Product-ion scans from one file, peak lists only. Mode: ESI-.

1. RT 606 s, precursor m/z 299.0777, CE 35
85.0280	11
95.0121	26
123.0426	26
124.0047	20
175.0205	100
198.9867	18
198.9984	10
219.0605	10
241.9114	20
241.9273	12

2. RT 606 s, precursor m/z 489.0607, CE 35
313.9956	21
366.9059	19
368.7882	24
369.0825	49
369.9148	21
370.0775	100
390.7743	24
392.0598	43
445.8585	21
446.0186	39

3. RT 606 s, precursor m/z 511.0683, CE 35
247.8384	5
247.9648	7
390.7704	5
391.0638	5
391.7656	4
467.0778	100
468.0820	20

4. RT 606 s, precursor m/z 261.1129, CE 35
74.0314	8
116.0459	100
128.0471	28
131.0656	5
132.0577	7
201.0857	94
202.0894	10
217.1184	5
219.0980	12
243.1003	24

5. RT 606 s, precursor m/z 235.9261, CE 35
101.9403	18
116.9278	8
118.0501	7
145.9298	100
155.0340	3
192.0652	12
193.0855	3
222.0529	3

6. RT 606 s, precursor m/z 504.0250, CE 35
224.8795	4
269.9136	4
313.9397	6
357.9660	17
401.9920	100
402.9949	10
423.7454	7
446.0183	33
447.0212	4
460.0339	4

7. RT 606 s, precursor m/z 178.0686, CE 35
134.0130	100

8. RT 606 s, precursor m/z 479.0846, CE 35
216.9090	4
232.9732	3
294.9736	38
303.0515	100
303.0862	5
304.0548	7
358.8403	32
359.1342	7
380.8233	8
388.1875	4

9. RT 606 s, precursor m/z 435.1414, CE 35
175.0244	8
193.0350	100
194.0383	4
232.8740	4
254.9812	4
330.9801	5
366.9065	5
391.9742	17
397.0040	5

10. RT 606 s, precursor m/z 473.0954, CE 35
212.0019	7
352.8240	8
352.9445	7
374.8054	100
405.1764	6
427.0166	8
436.0674	67
437.0694	42
437.9206	15
438.0696	9

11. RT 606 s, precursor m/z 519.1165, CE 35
254.8563	25
398.7839	4
399.1657	100
400.1691	16
438.7101	3
439.7168	5
451.7408	6
481.0102	3

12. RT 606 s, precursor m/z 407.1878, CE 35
277.1489	100
278.1526	10

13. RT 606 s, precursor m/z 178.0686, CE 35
134.0007	100

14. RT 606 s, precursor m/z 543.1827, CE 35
193.0651	26
367.1338	100
368.1375	12
369.1135	8

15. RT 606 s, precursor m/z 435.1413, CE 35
175.0244	7
193.0349	100
238.8909	7
314.9980	6
330.9795	7
366.9060	10
391.0486	8
391.9749	6
397.0036	8
398.9996	8

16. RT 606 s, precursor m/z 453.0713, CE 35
253.0464	39
258.0162	29
271.0570	36
345.0643	19
347.0800	100
363.0750	47
391.0699	45
395.0645	34
409.0798	54
435.0595	81

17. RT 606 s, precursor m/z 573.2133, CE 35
194.0667	100
195.0704	7
262.1203	3
308.1091	100
309.1126	12
352.1028	79
353.1062	9

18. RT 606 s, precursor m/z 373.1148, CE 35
113.0367	100
175.0430	67
182.0409	10
197.0658	71
197.1020	7
198.0694	6
283.0986	7
304.9442	21
318.9289	9
355.1020	10

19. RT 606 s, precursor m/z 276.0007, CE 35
196.0432	100
197.0464	10

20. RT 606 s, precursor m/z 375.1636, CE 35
113.0332	100
157.0271	8
175.0395	89
193.0518	39
199.1146	84
200.1179	8
246.9568	50
330.0239	8
331.1691	74
357.1507	56

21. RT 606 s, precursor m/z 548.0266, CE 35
263.1027	12
294.9735	34
331.9511	13
352.8229	20
353.9329	12
371.9933	100
372.9954	9
406.7421	14
428.0758	59
501.9989	13

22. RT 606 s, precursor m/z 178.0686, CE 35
133.9473	100

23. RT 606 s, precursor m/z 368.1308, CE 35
113.0321	65
175.0385	59
176.0419	4
191.0499	3
192.0819	100
193.0647	8
193.0854	10
322.0522	14
350.1174	5

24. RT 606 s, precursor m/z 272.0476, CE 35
79.9628	5
80.9707	4
96.9672	3
190.0669	26
192.0827	100
193.0863	10
228.0525	7

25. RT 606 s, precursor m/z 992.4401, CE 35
701.3176	100
702.3212	21
948.4446	5
974.4262	4

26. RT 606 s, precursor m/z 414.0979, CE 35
294.0550	100
295.0581	12

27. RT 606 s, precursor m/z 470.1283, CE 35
198.0381	3
294.0793	100
295.0830	10

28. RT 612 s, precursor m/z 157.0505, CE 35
113.0605	100

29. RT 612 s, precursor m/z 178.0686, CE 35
134.0675	100
135.0373	6

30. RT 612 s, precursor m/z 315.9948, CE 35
248.1177	6
258.0301	100
259.0337	8

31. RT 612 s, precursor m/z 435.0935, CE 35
175.0394	5
191.0510	8
259.0452	8
259.1413	3
304.9409	9
355.1351	4
367.0994	100
368.1030	14
389.0832	4

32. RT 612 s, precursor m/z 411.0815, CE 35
150.0557	11
194.0455	73
195.0490	5
198.0169	5
216.0274	100
217.0310	7
235.0604	3

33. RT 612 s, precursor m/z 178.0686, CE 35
133.9844	100

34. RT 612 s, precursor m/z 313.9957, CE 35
96.9598	21
150.0558	4
194.0455	100
195.0490	7
276.9682	10
277.9698	4

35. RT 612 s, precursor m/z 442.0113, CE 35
247.9649	24
354.0306	60
355.0335	11
398.0204	100
399.0231	13

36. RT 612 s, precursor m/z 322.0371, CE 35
155.0321	11
234.9964	100
236.0000	6
263.1290	3

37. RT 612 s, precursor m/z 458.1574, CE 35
172.9909	7
194.0454	33
216.9089	6
242.0125	54
262.8678	11
263.1033	100
264.1069	10
337.9526	17
338.8159	8
360.8161	6

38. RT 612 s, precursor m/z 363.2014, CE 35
113.0358	61
157.0297	26
175.0419	18
187.1523	35
249.0859	42
294.9140	14
303.1742	65
305.1539	12
344.8977	35
345.1886	100

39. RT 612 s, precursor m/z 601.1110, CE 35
405.9908	4
426.0503	5
455.0880	16
480.8386	10
504.0239	9
508.0754	4
556.9210	13
557.1195	100
557.9141	4
558.1225	19

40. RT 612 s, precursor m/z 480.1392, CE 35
150.0556	12
194.0454	100
216.0274	37
263.1033	36
264.0876	15
286.0692	10
361.1498	8
435.9678	10
436.8485	50
436.9741	10

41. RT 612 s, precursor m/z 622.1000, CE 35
427.0454	100
428.0484	12

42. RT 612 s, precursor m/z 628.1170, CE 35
238.0098	4
433.0624	100
434.0658	13
584.7966	3

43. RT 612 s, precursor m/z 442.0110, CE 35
247.8385	5
247.9648	19
354.0304	55
355.0334	10
398.0202	100
399.0230	13

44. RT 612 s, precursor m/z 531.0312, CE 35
335.0383	6
335.9768	100
336.9801	7
389.7698	12
452.0044	5
463.9920	4
486.9633	3

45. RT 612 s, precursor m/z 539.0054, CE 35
178.0503	6
258.0072	100
259.0104	7

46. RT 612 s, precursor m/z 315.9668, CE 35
258.0075	100
259.0108	8

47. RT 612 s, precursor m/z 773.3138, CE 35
397.1424	100
398.1462	12

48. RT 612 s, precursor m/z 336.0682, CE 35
126.9951	4
206.9520	17
238.1001	14
256.1107	100
257.1140	12

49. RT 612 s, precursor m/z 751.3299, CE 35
375.1587	100
376.1624	12

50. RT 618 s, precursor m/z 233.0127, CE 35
153.0146	92
202.9671	100

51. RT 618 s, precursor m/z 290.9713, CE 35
233.0120	100
234.0152	7
247.8933	6
274.0399	16

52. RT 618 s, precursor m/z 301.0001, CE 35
232.9144	4
233.0120	100
234.0154	6
257.1392	4

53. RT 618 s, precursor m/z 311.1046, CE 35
113.0326	51
131.0445	10
174.9702	14
175.0388	100
193.0513	26
242.9642	28
247.9864	23
266.8906	10
267.0059	10
282.1467	12

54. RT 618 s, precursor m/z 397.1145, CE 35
113.0241	10
175.0244	22
221.0815	8
247.9649	6
254.8561	8
277.0033	4
354.0304	100
361.1500	11
379.1028	3

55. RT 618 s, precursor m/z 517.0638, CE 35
230.0126	19
321.0580	27
396.7872	100
396.9212	12
397.1131	37
438.0249	10
449.0272	76
450.0303	11
499.1673	23
499.9736	9

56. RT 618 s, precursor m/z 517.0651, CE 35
321.0593	14
323.9081	6
325.9033	6
341.0871	12
396.7875	100
396.9226	16
397.1136	26
449.0280	20
481.1580	6
499.1677	25

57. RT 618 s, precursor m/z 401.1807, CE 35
113.0322	13
175.0385	36
193.0509	63
225.0953	11
225.1318	64
300.9561	15
333.1476	15
356.9656	100
357.9678	12
384.1747	41

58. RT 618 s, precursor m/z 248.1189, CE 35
119.0635	100
120.0671	4

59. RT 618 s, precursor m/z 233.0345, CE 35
79.9645	10
96.9688	7
151.0540	7
153.0697	100
154.0733	7
203.0207	89
204.0246	5

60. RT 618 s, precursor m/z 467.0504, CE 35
254.8559	80
270.8282	27
366.9059	28
368.7895	100
368.9036	31
392.8306	24
399.1652	38
420.9996	69
421.1475	33
423.0881	24

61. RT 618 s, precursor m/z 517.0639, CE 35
230.0122	13
321.0583	41
341.0309	13
396.7870	100
396.9215	19
397.1128	76
398.0908	34
449.0270	34
499.1676	48
500.0746	14

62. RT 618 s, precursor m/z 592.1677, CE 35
194.0454	9
212.0017	3
396.7871	15
397.1136	100
398.1171	13
399.8511	33
427.0455	7
494.7543	27
547.9725	6
573.9517	4

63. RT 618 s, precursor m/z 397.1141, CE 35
113.0240	22
175.0243	52
221.0814	20
254.8559	11
276.0000	9
277.0032	16
277.9950	12
318.1341	100
361.1497	70
362.1531	11

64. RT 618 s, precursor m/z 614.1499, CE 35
194.0454	100
216.0273	14
397.1136	33
398.0913	9
493.2070	46
493.8722	19
494.9209	15
516.7360	46
569.3095	9
570.8799	47

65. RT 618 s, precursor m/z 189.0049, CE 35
79.9653	5
109.0401	100
110.0436	4
125.0366	54
144.9371	8

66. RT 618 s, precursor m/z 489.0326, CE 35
294.8483	4
313.0001	3
368.7883	9
369.0822	100
369.9144	3
370.0790	5
370.0855	4
390.7740	9
391.0641	4
391.7658	3

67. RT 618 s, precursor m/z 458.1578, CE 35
194.0456	53
216.0274	18
216.9090	24
242.0126	47
262.8680	77
263.1035	100
337.9526	91
338.8164	38
360.8166	19
391.0643	26

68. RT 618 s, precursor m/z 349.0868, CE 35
151.0536	95
191.0523	68
193.0682	65
215.0522	26
223.0816	34
245.0656	42
289.0596	77
307.0718	37
331.0740	100
332.0806	28

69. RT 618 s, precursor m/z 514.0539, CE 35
178.0638	5
233.0306	8
258.0281	100
259.0318	7

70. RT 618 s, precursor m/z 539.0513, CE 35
178.0636	6
258.0280	100
259.0316	7

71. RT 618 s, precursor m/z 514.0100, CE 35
178.0503	5
233.0120	8
258.0073	100
259.0106	7

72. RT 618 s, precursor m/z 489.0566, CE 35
233.0307	100
234.0344	6

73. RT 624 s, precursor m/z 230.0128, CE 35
150.2390	100

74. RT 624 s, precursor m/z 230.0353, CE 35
150.0244	100

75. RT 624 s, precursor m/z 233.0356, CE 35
153.0015	98
154.0709	8
202.9817	100
203.9597	9

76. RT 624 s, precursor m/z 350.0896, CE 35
230.0185	100

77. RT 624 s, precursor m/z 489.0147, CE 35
233.0116	100
234.0150	6
312.9977	3
369.0816	4
443.0067	4
443.0510	7

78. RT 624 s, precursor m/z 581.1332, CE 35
194.0457	14
216.0275	31
329.9599	64
385.8801	8
386.0789	100
387.0833	11
461.9971	7
482.8344	12
534.9153	6
562.9215	15

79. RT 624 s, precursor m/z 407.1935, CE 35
339.1414	100
340.1025	4
340.1111	4
361.0868	6

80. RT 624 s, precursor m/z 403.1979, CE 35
175.0242	22
228.9169	14
245.9196	20
313.9649	15
323.9243	14
343.1758	20
357.9548	24
357.9914	27
366.9751	47
385.1864	100

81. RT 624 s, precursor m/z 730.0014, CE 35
498.9331	100
499.8529	4
499.9030	3
650.0073	24

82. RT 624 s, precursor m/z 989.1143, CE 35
482.9490	100
483.9283	15
735.9805	21

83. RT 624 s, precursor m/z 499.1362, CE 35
319.0929	5
363.0828	16
380.1134	4
398.1236	3
424.1032	100
425.1063	18
455.1454	5

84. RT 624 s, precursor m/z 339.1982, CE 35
101.0338	28
105.0658	10
149.0959	26
237.1568	33
251.1378	4
274.0663	17
277.1554	3
292.0785	100
295.1675	9

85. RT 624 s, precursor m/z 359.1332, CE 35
95.0232	7
113.0355	100
175.0418	55
183.0841	9
193.0542	4
279.1257	9
291.9115	5
300.9998	10
341.1202	15
342.0614	28

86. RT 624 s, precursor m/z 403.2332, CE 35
129.0291	4
157.0267	9
175.0390	13
193.0513	4
227.1481	4
227.1844	5
285.1955	4
343.2060	20
385.2203	100
386.2239	14

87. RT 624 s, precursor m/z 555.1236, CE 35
360.0695	100
361.0729	11

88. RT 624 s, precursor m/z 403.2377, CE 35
157.0309	10
245.9450	10
254.8592	15
323.9568	19
343.2101	21
357.9901	12
359.0938	11
367.0112	12
385.2244	100
386.2280	15

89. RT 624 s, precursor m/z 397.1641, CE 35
113.0369	4
175.0431	6
221.0682	5
221.1047	4
291.0114	4
339.1995	100
340.2032	17
351.0379	12
353.1238	4

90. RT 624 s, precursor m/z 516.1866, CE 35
157.0313	11
205.9889	7
230.0369	34
249.9831	9
251.0822	46
295.0761	26
359.0455	12
366.0044	36
378.1416	17
437.0384	100

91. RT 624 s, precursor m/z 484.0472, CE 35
232.8739	28
249.0338	36
277.9774	31
286.1195	31
364.0968	44
364.9103	24
368.9826	24
406.0686	100
450.0584	26
465.8357	34

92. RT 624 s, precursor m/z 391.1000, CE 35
175.0394	21
176.0627	14
191.0875	62
193.0670	33
213.0716	14
215.0510	40
235.0815	17
275.0779	18
287.0789	100
288.0826	11

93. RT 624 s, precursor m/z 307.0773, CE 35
227.1124	100
228.1160	9

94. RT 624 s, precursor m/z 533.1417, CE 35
212.0018	8
270.8281	14
287.8310	13
329.9595	9
337.0537	9
337.9743	9
338.0875	100
339.0907	11
434.9884	9
490.0430	27

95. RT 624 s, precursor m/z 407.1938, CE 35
339.1993	100
340.2033	14
361.1837	4

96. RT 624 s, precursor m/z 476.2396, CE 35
175.0435	52
211.0984	11
300.1908	32
329.0603	19
347.1709	25
356.1337	18
390.0947	37
431.1029	59
432.1089	100
458.2257	15

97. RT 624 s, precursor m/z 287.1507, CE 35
269.1379	100
270.1417	11

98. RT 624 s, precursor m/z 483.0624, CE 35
229.9987	100

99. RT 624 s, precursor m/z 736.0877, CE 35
482.9757	100
483.9349	5

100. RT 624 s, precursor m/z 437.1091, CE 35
391.0987	100
392.1024	16
